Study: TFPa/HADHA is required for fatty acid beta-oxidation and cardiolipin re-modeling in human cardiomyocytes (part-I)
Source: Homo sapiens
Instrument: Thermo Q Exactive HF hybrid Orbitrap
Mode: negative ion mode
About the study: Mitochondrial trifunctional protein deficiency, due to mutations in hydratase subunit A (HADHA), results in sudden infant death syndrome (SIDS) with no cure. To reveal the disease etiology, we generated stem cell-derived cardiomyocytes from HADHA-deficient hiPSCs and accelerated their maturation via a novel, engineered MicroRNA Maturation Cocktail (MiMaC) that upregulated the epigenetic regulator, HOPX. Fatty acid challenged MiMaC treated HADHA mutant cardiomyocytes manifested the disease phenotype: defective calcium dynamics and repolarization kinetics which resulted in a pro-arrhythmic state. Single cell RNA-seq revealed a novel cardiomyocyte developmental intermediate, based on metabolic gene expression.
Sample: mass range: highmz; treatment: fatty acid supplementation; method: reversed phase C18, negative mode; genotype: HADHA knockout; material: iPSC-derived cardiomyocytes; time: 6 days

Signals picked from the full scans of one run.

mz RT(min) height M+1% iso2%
1403.839 6.22 7.5e4 80 37
1451.859 6.22 6.9e4 66 50
1449.846 6.22 5.8e4 58 -
1552.226 6.22 4.2e4 - -
1562.123 6.22 4.1e4 105 89
1628.115 6.22 3.5e4 92 -
1636.118 6.22 2.1e4 - -
1495.833 6.22 1.9e4 91 -
1456.825 6.22 1.8e4 84 -
1589.127 6.23 3.1e4 - -
1262.811 6.23 2.9e4 136 -
1634.102 6.23 2.1e4 - -
1367.794 6.23 1.9e4 82 -
1957.305 6.23 1.8e4 119 87
1425.115 6.23 1.7e4 108 -
1437.846 6.23 1.0e5 79 40
1583.248 6.23 4.2e4 81 -
1600.169 6.23 3.3e4 85 -
1606.077 6.23 2.7e4 98 -
1249.802 6.23 2.7e4 178 -
1632.104 6.23 2.6e4 - -
1394.814 6.23 2.2e4 - -
1332.819 6.23 1.7e4 36 -
1391.839 6.23 8.6e4 69 -
1575.247 6.23 6.6e4 89 -
1553.225 6.23 4.8e4 - -
1423.825 6.23 3.6e4 73 -
1569.232 6.23 2.8e4 88 72
1587.251 6.23 2.3e4 - -
1620.232 6.23 2.1e4 - -
1561.145 6.23 1.9e4 - -
1609.268 6.24 5.6e4 96 54
1427.818 6.24 2.1e4 91 83
1331.817 6.24 1.9e4 - -
1370.132 6.24 1.7e4 90 -
1601.269 6.25 2.4e4 110 84
1585.264 6.25 3.3e4 - -
1293.753 6.26 2.5e4 72 34
1554.229 6.26 2.0e4 38 -
1361.868 6.26 3.1e4 90 46
